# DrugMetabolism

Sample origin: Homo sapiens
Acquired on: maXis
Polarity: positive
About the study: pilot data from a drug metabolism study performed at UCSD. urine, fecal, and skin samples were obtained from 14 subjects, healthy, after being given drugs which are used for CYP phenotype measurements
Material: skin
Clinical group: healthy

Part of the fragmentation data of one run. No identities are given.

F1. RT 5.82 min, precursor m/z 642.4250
89.054 (3), 101.054 (1), 117.088 (1), 133.082 (2), 155.098 (1), 175.132 (1), 177.109 (3), 199.122 (1), 210.114 (1), 221.138 (1), 233.172 (1), 254.145 (1), 265.166 (1), 341.345 (1), 631.432 (2), 631.938 (1), 632.429 (1), 639.945 (6), 640.446 (4), 642.424 (100)

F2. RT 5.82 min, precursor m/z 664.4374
89.054 (2), 117.085 (1), 131.067 (1), 133.083 (4), 137.101 (1), 144.074 (1), 166.085 (1), 175.133 (1), 177.110 (1), 188.100 (1), 207.101 (1), 210.114 (2), 221.138 (2), 232.126 (1), 254.137 (1), 402.294 (1), 448.293 (1), 505.801 (1), 631.427 (1), 631.936 (1), 653.447 (2), 653.947 (2), 661.424 (1), 661.480 (1), 661.956 (8), 662.394 (1), 662.457 (6), 664.438 (100)

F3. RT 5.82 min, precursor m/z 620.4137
89.054 (3), 117.088 (1), 133.082 (4), 177.111 (4), 199.124 (1), 221.137 (1), 245.935 (1), 269.935 (2), 274.932 (1), 287.947 (1), 289.944 (1), 290.935 (1), 329.955 (1), 331.955 (1), 351.961 (1), 393.969 (3), 413.974 (1), 415.970 (1), 455.989 (2), 475.995 (3), 477.990 (4), 540.007 (12), 541.012 (1), 558.015 (5), 609.419 (2), 617.932 (3), 618.432 (3), 620.412 (100)

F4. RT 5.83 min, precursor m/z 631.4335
85.092 (14), 89.055 (47), 97.098 (17), 115.072 (12), 117.087 (13), 124.078 (13), 131.069 (12), 133.083 (100), 144.074 (32), 166.087 (24), 177.110 (30), 188.101 (32), 210.111 (26), 221.137 (17), 232.131 (30), 253.289 (11), 254.143 (24), 336.263 (20), 341.346 (14), 358.780 (15), 377.208 (20), 421.238 (27), 505.292 (18), 615.355 (11), 628.395 (47), 628.898 (33), 629.401 (45), 629.480 (27)

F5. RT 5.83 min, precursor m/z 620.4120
89.054 (2), 133.083 (2), 166.087 (1), 177.109 (2), 188.101 (1), 199.124 (1), 221.137 (1), 243.938 (1), 245.939 (1), 269.937 (1), 274.929 (1), 289.943 (1), 331.953 (1), 351.958 (1), 393.969 (1), 413.976 (1), 455.985 (1), 475.995 (2), 477.987 (2), 540.006 (6), 541.005 (1), 558.015 (3), 609.421 (2), 609.918 (1), 610.426 (1), 617.933 (5), 618.434 (4), 620.411 (100)

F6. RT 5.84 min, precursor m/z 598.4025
89.055 (3), 90.059 (1), 124.073 (1), 133.082 (5), 144.073 (1), 155.096 (1), 166.089 (1), 168.104 (1), 177.111 (2), 188.103 (1), 199.122 (1), 210.113 (1), 221.137 (1), 222.143 (1), 265.169 (1), 320.180 (1), 341.340 (1), 587.404 (1), 587.916 (1), 595.413 (1), 595.919 (3), 596.426 (2), 596.467 (1), 598.398 (100)

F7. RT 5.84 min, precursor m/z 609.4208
85.095 (31), 87.040 (22), 89.053 (69), 111.113 (26), 113.124 (16), 133.081 (75), 144.073 (28), 166.089 (16), 169.191 (17), 177.111 (71), 188.102 (100), 210.114 (64), 221.139 (50), 232.128 (36), 254.139 (39), 265.165 (16), 276.158 (18), 298.172 (20), 358.288 (23), 358.773 (17), 375.194 (21), 377.216 (27), 402.293 (20), 483.274 (33), 606.390 (65), 606.886 (54), 607.411 (33), 609.421 (57)

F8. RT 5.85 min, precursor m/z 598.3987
85.096 (1), 89.054 (2), 117.087 (1), 133.082 (3), 144.075 (1), 155.097 (1), 177.108 (2), 188.102 (1), 199.126 (1), 210.116 (1), 221.137 (1), 254.143 (1), 265.166 (1), 461.266 (1), 587.404 (2), 587.910 (1), 595.922 (4), 596.421 (3), 598.398 (100)

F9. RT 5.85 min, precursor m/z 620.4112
133.080 (2), 188.099 (1), 245.934 (2), 247.933 (2), 267.938 (1), 269.938 (2), 274.930 (2), 287.945 (2), 289.943 (1), 311.938 (1), 329.959 (1), 331.952 (3), 351.964 (1), 353.953 (1), 373.963 (1), 393.969 (5), 413.978 (3), 415.971 (2), 455.988 (3), 475.994 (3), 477.988 (5), 540.005 (20), 541.010 (3), 558.014 (6), 609.424 (1), 617.928 (4), 618.434 (4), 620.411 (100)

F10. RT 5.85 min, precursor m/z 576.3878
85.096 (1), 87.039 (1), 89.053 (2), 117.086 (1), 124.073 (1), 133.082 (6), 144.071 (1), 155.097 (2), 166.088 (2), 177.110 (4), 178.114 (1), 199.129 (1), 210.114 (1), 221.136 (2), 232.127 (1), 243.149 (1), 254.142 (1), 337.106 (1), 341.335 (1), 377.213 (1), 439.256 (1), 439.755 (1), 565.393 (1), 565.898 (1), 573.907 (2), 574.409 (2), 576.385 (100)

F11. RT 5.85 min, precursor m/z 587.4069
85.094 (25), 87.039 (14), 89.054 (79), 97.098 (17), 99.110 (22), 133.082 (100), 144.075 (44), 155.095 (25), 166.087 (68), 177.109 (43), 188.099 (47), 199.133 (14), 210.113 (69), 232.128 (61), 254.143 (23), 265.161 (19), 276.155 (44), 333.187 (16), 377.211 (15), 421.240 (17), 439.249 (16), 461.266 (22), 558.012 (20), 584.371 (89), 584.868 (25), 585.383 (25), 585.421 (24), 587.412 (52)

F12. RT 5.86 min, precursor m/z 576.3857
89.054 (3), 133.083 (3), 155.098 (1), 166.089 (1), 177.110 (2), 188.102 (1), 199.122 (1), 210.117 (1), 221.135 (1), 232.128 (1), 243.151 (1), 254.140 (1), 265.163 (1), 276.153 (1), 337.103 (1), 439.256 (1), 565.393 (2), 565.896 (2), 566.398 (1), 573.906 (3), 574.409 (2), 576.385 (100)

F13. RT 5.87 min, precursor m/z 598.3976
89.056 (1), 119.051 (1), 133.082 (3), 134.086 (1), 144.075 (2), 166.089 (1), 177.111 (1), 188.101 (1), 210.117 (1), 221.142 (1), 232.128 (1), 254.145 (1), 276.155 (1), 298.172 (1), 341.341 (1), 402.297 (1), 439.754 (1), 461.267 (1), 565.393 (2), 566.405 (1), 587.409 (1), 595.440 (1), 595.487 (1), 595.917 (4), 596.361 (1), 596.420 (4), 596.505 (1), 598.397 (100)

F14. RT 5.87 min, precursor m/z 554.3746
85.094 (1), 89.055 (3), 102.063 (2), 117.088 (1), 124.077 (2), 133.082 (6), 144.074 (1), 155.094 (1), 166.090 (1), 177.111 (5), 188.101 (1), 199.123 (2), 210.115 (2), 221.137 (2), 243.151 (1), 298.168 (1), 417.233 (1), 428.259 (1), 503.300 (1), 525.286 (1), 543.389 (1), 543.889 (1), 550.628 (1), 551.633 (5), 551.895 (1), 552.405 (1), 552.631 (1), 554.372 (100)

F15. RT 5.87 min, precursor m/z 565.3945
85.096 (18), 89.055 (65), 131.068 (12), 133.082 (100), 144.073 (46), 166.089 (62), 177.109 (53), 188.102 (62), 210.110 (29), 221.157 (18), 232.130 (27), 254.140 (28), 276.154 (16), 281.292 (12), 289.171 (13), 336.262 (18), 358.772 (12), 377.214 (24), 406.247 (13), 421.243 (18), 439.256 (52), 455.331 (12), 529.368 (15), 562.360 (30), 562.501 (14), 562.861 (32), 563.399 (22), 565.396 (30)

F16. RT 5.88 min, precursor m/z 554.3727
85.095 (1), 87.039 (1), 89.054 (3), 102.064 (1), 124.077 (1), 133.083 (3), 144.073 (1), 155.097 (2), 164.107 (1), 166.087 (1), 177.111 (3), 188.101 (1), 199.122 (2), 221.138 (1), 232.130 (1), 265.163 (1), 417.238 (1), 543.381 (2), 543.881 (2), 544.386 (1), 551.632 (4), 551.896 (2), 552.400 (2), 552.640 (1), 554.372 (100)

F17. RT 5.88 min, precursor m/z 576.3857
85.097 (1), 89.055 (2), 90.061 (1), 97.096 (1), 124.075 (1), 133.082 (2), 144.073 (1), 161.128 (1), 166.085 (2), 177.109 (2), 188.100 (2), 221.137 (1), 232.126 (2), 241.194 (1), 299.256 (1), 337.099 (1), 358.267 (1), 365.142 (1), 417.738 (1), 439.255 (1), 543.397 (1), 565.387 (2), 565.886 (1), 570.329 (1), 573.392 (1), 573.908 (2), 574.415 (2), 576.385 (100)

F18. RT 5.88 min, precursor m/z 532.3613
80.048 (1), 85.095 (1), 87.038 (1), 89.053 (5), 99.112 (1), 113.126 (1), 124.077 (2), 133.083 (5), 144.077 (1), 155.099 (3), 166.087 (1), 168.100 (1), 177.110 (5), 183.213 (1), 188.107 (1), 199.125 (1), 221.136 (2), 232.130 (1), 253.289 (1), 254.142 (1), 309.193 (1), 406.247 (1), 521.866 (1), 525.283 (1), 529.882 (1), 530.381 (1), 532.359 (100)

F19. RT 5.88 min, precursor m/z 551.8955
80.049 (19), 89.054 (82), 133.082 (100), 135.102 (14), 155.098 (28), 166.089 (34), 177.116 (36), 188.100 (28), 210.119 (17), 221.114 (16), 221.135 (36), 232.126 (41), 254.141 (25), 277.215 (26), 295.225 (25), 314.248 (33), 334.275 (14), 336.254 (28), 358.272 (17), 395.734 (21), 417.242 (21), 417.742 (22), 418.235 (14), 428.259 (20), 543.380 (90), 543.878 (38), 550.375 (15), 551.895 (92)

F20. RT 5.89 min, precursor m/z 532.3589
89.054 (2), 113.127 (1), 133.082 (3), 144.075 (1), 155.097 (1), 166.087 (2), 177.110 (3), 210.115 (1), 232.129 (1), 373.215 (1), 395.227 (1), 395.721 (1), 473.316 (1), 521.371 (2), 521.869 (1), 529.883 (2), 530.370 (1), 532.359 (100)

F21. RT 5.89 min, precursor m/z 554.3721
85.098 (2), 89.055 (3), 125.098 (1), 133.082 (1), 144.074 (1), 146.084 (1), 166.085 (1), 177.108 (1), 188.100 (2), 189.110 (1), 210.117 (1), 221.135 (1), 231.213 (1), 232.127 (1), 254.140 (1), 277.212 (1), 278.218 (1), 295.227 (1), 521.362 (1), 521.865 (1), 543.376 (2), 545.071 (1), 550.629 (2), 551.633 (9), 551.898 (1), 552.397 (2), 552.632 (3), 554.372 (100)

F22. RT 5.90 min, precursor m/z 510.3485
85.094 (1), 89.055 (5), 99.111 (1), 102.062 (1), 113.130 (1), 117.085 (1), 124.078 (2), 133.082 (8), 134.086 (1), 144.074 (1), 146.094 (1), 155.098 (2), 168.104 (1), 177.110 (7), 178.112 (1), 188.101 (1), 190.112 (1), 199.121 (1), 210.116 (1), 221.137 (1), 243.154 (1), 351.195 (1), 358.270 (1), 427.337 (1), 499.355 (1), 499.852 (1), 508.589 (1), 510.345 (100)

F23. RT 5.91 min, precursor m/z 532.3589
89.054 (1), 133.057 (1), 133.084 (1), 144.074 (1), 155.100 (1), 169.046 (1), 177.108 (2), 188.105 (1), 210.114 (2), 232.131 (2), 276.153 (1), 334.184 (1), 354.195 (1), 361.192 (2), 362.191 (1), 373.713 (1), 377.212 (1), 395.219 (2), 395.730 (1), 417.264 (2), 473.321 (4), 474.322 (1), 489.789 (1), 521.369 (4), 521.877 (1), 525.300 (1), 530.359 (1), 532.358 (100)

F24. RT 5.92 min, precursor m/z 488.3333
80.049 (1), 85.095 (1), 87.038 (1), 89.055 (4), 98.065 (1), 102.063 (1), 131.066 (1), 133.082 (5), 146.090 (1), 155.096 (1), 166.090 (1), 177.108 (2), 189.000 (1), 199.128 (2), 221.133 (1), 233.115 (1), 351.201 (1), 362.232 (1), 477.337 (1), 477.844 (1), 479.726 (1), 482.478 (1), 486.358 (1), 488.332 (100)

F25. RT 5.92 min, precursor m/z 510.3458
89.053 (2), 99.111 (1), 133.084 (1), 144.070 (1), 146.089 (1), 155.094 (1), 166.088 (1), 167.091 (1), 177.116 (1), 188.108 (1), 209.113 (1), 210.117 (1), 221.139 (1), 254.139 (1), 276.154 (1), 373.211 (2), 377.232 (1), 414.102 (1), 427.335 (1), 428.349 (1), 429.339 (1), 449.168 (1), 488.349 (1), 489.457 (1), 493.392 (1), 499.370 (1), 508.363 (1), 510.345 (100)

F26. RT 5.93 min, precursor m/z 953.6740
89.055 (1), 177.107 (1), 949.718 (3), 950.728 (2), 951.717 (1), 953.674 (100)

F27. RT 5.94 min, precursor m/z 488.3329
99.112 (1), 133.087 (1), 134.042 (1), 143.103 (2), 144.080 (2), 146.093 (1), 174.063 (1), 176.087 (1), 177.110 (1), 190.118 (1), 210.125 (2), 265.158 (1), 329.193 (1), 349.090 (1), 351.207 (2), 379.162 (1), 384.328 (1), 391.226 (1), 391.357 (2), 405.373 (2), 411.347 (1), 415.292 (1), 433.097 (1), 449.161 (1), 477.352 (1), 477.904 (2), 481.258 (1), 488.332 (100)

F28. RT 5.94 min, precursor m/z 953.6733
175.096 (1), 177.117 (1), 291.715 (1), 367.254 (1), 380.242 (1), 397.397 (1), 676.647 (1), 691.677 (1), 783.877 (1), 795.583 (1), 839.554 (1), 853.584 (1), 865.615 (1), 932.688 (1), 939.414 (1), 939.821 (1), 949.579 (1), 949.645 (2), 949.737 (2), 950.712 (2), 951.097 (1), 951.232 (1), 951.606 (1), 951.671 (1), 953.673 (100)

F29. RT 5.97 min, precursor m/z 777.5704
467.310 (1), 773.617 (1), 777.570 (100)

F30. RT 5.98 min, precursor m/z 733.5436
99.076 (1), 115.073 (1), 117.086 (1), 166.127 (1), 175.131 (1), 195.146 (1), 215.153 (1), 233.177 (1), 496.338 (1), 730.591 (1), 733.544 (100)

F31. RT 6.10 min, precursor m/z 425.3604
109.098 (1), 125.059 (1), 137.130 (1), 147.114 (1), 151.107 (1), 159.112 (1), 175.110 (2), 180.984 (1), 187.147 (1), 196.142 (1), 197.134 (1), 211.143 (1), 247.249 (1), 253.197 (1), 271.206 (1), 275.205 (1), 289.217 (1), 351.302 (1), 383.366 (1), 393.350 (2), 411.362 (4), 423.197 (1), 423.366 (1), 425.361 (100)

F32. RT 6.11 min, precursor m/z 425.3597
97.104 (1), 119.088 (1), 121.098 (1), 135.111 (2), 137.138 (1), 149.091 (1), 149.129 (1), 152.993 (1), 161.145 (1), 163.108 (1), 175.111 (1), 177.122 (1), 180.989 (3), 185.133 (1), 189.127 (1), 199.001 (1), 237.056 (1), 239.112 (1), 243.175 (1), 244.225 (1), 253.192 (1), 257.189 (1), 275.272 (1), 393.355 (2), 411.363 (7), 423.245 (1), 423.366 (1), 425.361 (100)

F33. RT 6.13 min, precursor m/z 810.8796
99.076 (4), 108.081 (11), 115.072 (3), 117.087 (7), 118.090 (3), 133.085 (4), 137.106 (3), 147.044 (8), 163.077 (4), 175.132 (5), 215.157 (5), 284.869 (3), 337.113 (6), 365.135 (4), 366.144 (4), 438.294 (4), 467.307 (5), 744.368 (4), 795.539 (4), 806.567 (4), 807.564 (6), 807.887 (4), 808.064 (4), 808.384 (6), 808.423 (6), 808.590 (6), 808.899 (5), 810.878 (100)

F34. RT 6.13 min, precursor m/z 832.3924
115.071 (7), 117.086 (9), 133.082 (7), 147.044 (6), 163.085 (8), 169.076 (9), 193.111 (6), 204.145 (6), 233.171 (6), 237.118 (6), 244.162 (7), 248.161 (6), 281.068 (6), 352.201 (7), 383.255 (6), 389.246 (7), 516.351 (10), 525.347 (8), 572.409 (7), 582.417 (10), 699.458 (6), 828.659 (9), 829.589 (6), 829.645 (19), 829.914 (16), 830.564 (7), 830.625 (16), 832.392 (100)

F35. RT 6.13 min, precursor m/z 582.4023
89.061 (2), 116.120 (2), 117.090 (4), 119.074 (2), 123.119 (4), 155.100 (3), 173.093 (2), 205.181 (3), 214.151 (3), 215.110 (3), 243.185 (2), 244.203 (3), 264.994 (3), 267.150 (4), 287.960 (2), 305.245 (2), 350.147 (3), 371.070 (2), 408.367 (2), 427.356 (4), 429.281 (4), 564.351 (2), 572.428 (2), 579.419 (10), 579.463 (4), 579.657 (3), 580.531 (2), 582.404 (100)

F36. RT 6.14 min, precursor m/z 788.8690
99.074 (3), 101.094 (3), 115.073 (3), 117.082 (6), 119.045 (4), 133.082 (4), 163.076 (4), 177.111 (7), 207.104 (4), 221.135 (5), 295.137 (3), 337.104 (6), 366.142 (3), 411.366 (3), 445.233 (9), 446.235 (4), 469.375 (3), 471.310 (4), 784.875 (3), 785.548 (5), 785.612 (3), 785.893 (6), 786.063 (4), 786.387 (13), 786.533 (37), 786.885 (12), 787.042 (40), 788.866 (100)

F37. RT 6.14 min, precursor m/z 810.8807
89.054 (9), 108.083 (8), 115.072 (7), 117.088 (5), 166.126 (13), 175.132 (11), 215.145 (11), 233.172 (9), 234.838 (6), 235.160 (7), 244.170 (9), 284.847 (5), 337.106 (9), 357.058 (6), 365.129 (6), 465.344 (5), 469.273 (5), 554.877 (7), 563.371 (6), 713.393 (6), 735.528 (10), 807.266 (11), 807.543 (7), 807.892 (15), 808.274 (13), 808.395 (18), 808.910 (9), 810.886 (100)

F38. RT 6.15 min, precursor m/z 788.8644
117.082 (6), 133.081 (7), 145.069 (3), 157.118 (4), 163.079 (6), 177.105 (6), 227.130 (4), 231.158 (6), 244.151 (3), 273.191 (7), 338.111 (6), 365.134 (5), 392.366 (4), 406.290 (4), 472.309 (6), 617.486 (3), 784.576 (4), 784.876 (7), 785.535 (12), 785.601 (6), 785.901 (7), 786.038 (9), 786.255 (3), 786.538 (61), 786.636 (10), 786.896 (9), 787.042 (74), 788.868 (100)

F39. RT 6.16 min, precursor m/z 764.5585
89.053 (21), 99.076 (24), 101.090 (23), 108.083 (40), 115.071 (34), 117.085 (100), 133.083 (34), 137.103 (18), 157.121 (19), 158.123 (15), 159.137 (24), 163.075 (16), 166.125 (42), 175.131 (91), 195.145 (29), 204.153 (48), 233.178 (72), 262.192 (20), 291.220 (17), 320.234 (19), 349.262 (17), 389.808 (15), 744.841 (15), 761.255 (27), 761.501 (16), 761.547 (33), 762.255 (19), 762.545 (25)

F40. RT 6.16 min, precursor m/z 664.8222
108.082 (37), 115.070 (30), 117.087 (100), 118.089 (12), 137.105 (13), 146.112 (12), 157.117 (20), 166.126 (16), 175.132 (91), 176.135 (17), 195.150 (12), 209.115 (10), 215.157 (12), 233.175 (39), 243.158 (10), 309.250 (12), 367.259 (10), 425.317 (15), 495.269 (16), 661.329 (13), 661.432 (15), 661.458 (16), 661.530 (12), 661.945 (13), 662.364 (15), 662.462 (14), 662.659 (11), 662.955 (12)

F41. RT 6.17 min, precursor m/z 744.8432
108.074 (3), 115.070 (3), 117.068 (3), 117.086 (5), 119.045 (3), 133.082 (7), 137.102 (5), 166.127 (8), 175.127 (5), 177.109 (4), 207.103 (3), 232.120 (2), 233.175 (9), 247.833 (3), 251.122 (3), 331.250 (3), 363.912 (4), 364.264 (2), 383.929 (2), 389.250 (2), 447.299 (3), 741.567 (4), 741.613 (3), 742.522 (3), 742.573 (2), 742.857 (5), 743.010 (3), 744.841 (100)

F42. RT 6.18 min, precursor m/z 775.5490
81.023 (29), 99.076 (36), 101.091 (40), 115.071 (52), 117.086 (77), 157.117 (54), 159.136 (28), 175.130 (65), 185.112 (32), 186.123 (96), 214.136 (33), 215.144 (100), 233.174 (55), 244.166 (90), 247.831 (36), 273.186 (95), 302.212 (48), 331.226 (44), 337.108 (38), 389.253 (54), 447.296 (74), 505.335 (37), 563.378 (39), 621.416 (32), 679.456 (47), 735.499 (25), 737.492 (26), 775.556 (28)

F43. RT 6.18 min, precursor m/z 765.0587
87.040 (29), 99.077 (12), 101.096 (11), 108.082 (64), 115.072 (28), 116.076 (10), 117.087 (63), 137.103 (29), 157.119 (16), 166.126 (37), 173.113 (9), 175.131 (100), 177.109 (8), 195.149 (17), 204.152 (23), 215.163 (10), 233.174 (72), 234.180 (8), 262.192 (25), 291.218 (18), 320.236 (10), 349.261 (8), 367.266 (8), 368.271 (7), 407.306 (11), 425.310 (9), 483.357 (8), 761.555 (12)

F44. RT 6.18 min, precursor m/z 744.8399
99.079 (6), 108.084 (5), 133.080 (5), 157.119 (3), 163.076 (4), 166.125 (5), 175.130 (13), 177.114 (5), 186.116 (4), 204.154 (4), 207.096 (7), 233.176 (5), 281.052 (4), 291.213 (4), 337.100 (3), 447.297 (5), 481.213 (4), 533.365 (3), 554.413 (4), 621.423 (4), 686.803 (4), 737.531 (4), 738.513 (4), 739.570 (3), 741.582 (7), 742.512 (4), 742.586 (3), 744.842 (100)

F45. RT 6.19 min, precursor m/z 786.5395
89.054 (2), 175.133 (6), 184.069 (2), 197.112 (2), 205.122 (2), 233.173 (3), 261.217 (2), 291.209 (2), 337.101 (3), 339.216 (2), 365.132 (5), 389.248 (2), 445.246 (2), 447.295 (2), 485.874 (2), 503.311 (2), 588.538 (3), 606.532 (2), 679.466 (3), 737.515 (2), 782.617 (2), 783.544 (8), 783.606 (3), 783.884 (9), 784.070 (4), 784.201 (6), 784.560 (6), 786.539 (100)

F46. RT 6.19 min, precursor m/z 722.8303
87.035 (10), 89.056 (7), 99.075 (22), 108.056 (5), 108.082 (36), 111.077 (4), 115.072 (13), 117.086 (49), 137.102 (14), 157.121 (10), 163.075 (6), 175.131 (58), 177.109 (6), 195.146 (7), 204.152 (7), 215.162 (5), 231.159 (9), 233.173 (43), 291.220 (9), 349.260 (5), 425.303 (5), 551.326 (8), 603.115 (7), 642.513 (4), 719.482 (5), 719.501 (5), 720.376 (11), 722.830 (100)

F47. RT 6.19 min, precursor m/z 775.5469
99.074 (30), 101.091 (36), 115.072 (25), 117.088 (99), 157.118 (29), 175.128 (48), 185.112 (18), 186.121 (100), 215.144 (92), 233.176 (29), 243.159 (45), 244.163 (95), 245.169 (19), 273.186 (53), 302.206 (28), 331.225 (34), 360.246 (24), 387.239 (23), 389.250 (41), 447.306 (34), 503.326 (23), 505.332 (34), 563.375 (44), 621.415 (29), 679.454 (24), 680.472 (18), 771.512 (30), 772.014 (29)

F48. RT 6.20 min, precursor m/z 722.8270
87.039 (24), 99.073 (17), 100.079 (9), 101.089 (8), 108.082 (69), 115.070 (37), 117.088 (100), 118.092 (12), 133.084 (12), 137.105 (29), 157.124 (23), 166.125 (37), 175.130 (88), 176.135 (15), 195.150 (13), 204.150 (12), 233.175 (81), 234.173 (10), 262.197 (8), 291.221 (18), 321.246 (8), 349.263 (10), 367.267 (14), 407.317 (9), 425.318 (17), 483.352 (9), 720.345 (13), 722.826 (97)

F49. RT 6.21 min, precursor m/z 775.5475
81.026 (29), 99.076 (32), 115.071 (25), 117.086 (38), 157.119 (42), 175.128 (34), 186.122 (100), 214.133 (31), 215.145 (77), 233.174 (48), 244.161 (62), 273.187 (70), 302.210 (52), 331.230 (27), 360.253 (24), 389.256 (43), 447.290 (46), 503.320 (34), 505.335 (55), 563.377 (34), 621.418 (39), 622.422 (22), 679.460 (32), 680.458 (27), 737.505 (22), 771.545 (25), 772.019 (55), 772.522 (23)

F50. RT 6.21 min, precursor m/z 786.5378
119.048 (2), 125.056 (2), 177.112 (2), 186.124 (2), 233.175 (2), 234.175 (2), 337.107 (3), 365.102 (2), 365.140 (5), 404.365 (1), 448.302 (2), 505.341 (2), 505.365 (2), 543.393 (2), 563.400 (2), 597.266 (1), 742.772 (2), 766.578 (2), 770.224 (2), 776.546 (2), 782.590 (2), 783.540 (14), 783.871 (8), 784.051 (5), 784.201 (6), 784.572 (9), 784.865 (2), 786.538 (100)

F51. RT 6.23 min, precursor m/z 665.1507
99.073 (34), 101.090 (11), 108.081 (100), 115.070 (30), 117.087 (91), 137.103 (43), 157.120 (10), 163.085 (7), 166.125 (15), 173.110 (7), 175.131 (92), 176.133 (9), 195.150 (9), 204.146 (7), 231.159 (12), 233.174 (66), 271.190 (8), 291.211 (16), 325.201 (7), 349.257 (7), 425.307 (9), 493.352 (7), 494.357 (13), 551.337 (8), 607.391 (11), 663.375 (8), 663.448 (14), 663.596 (7)
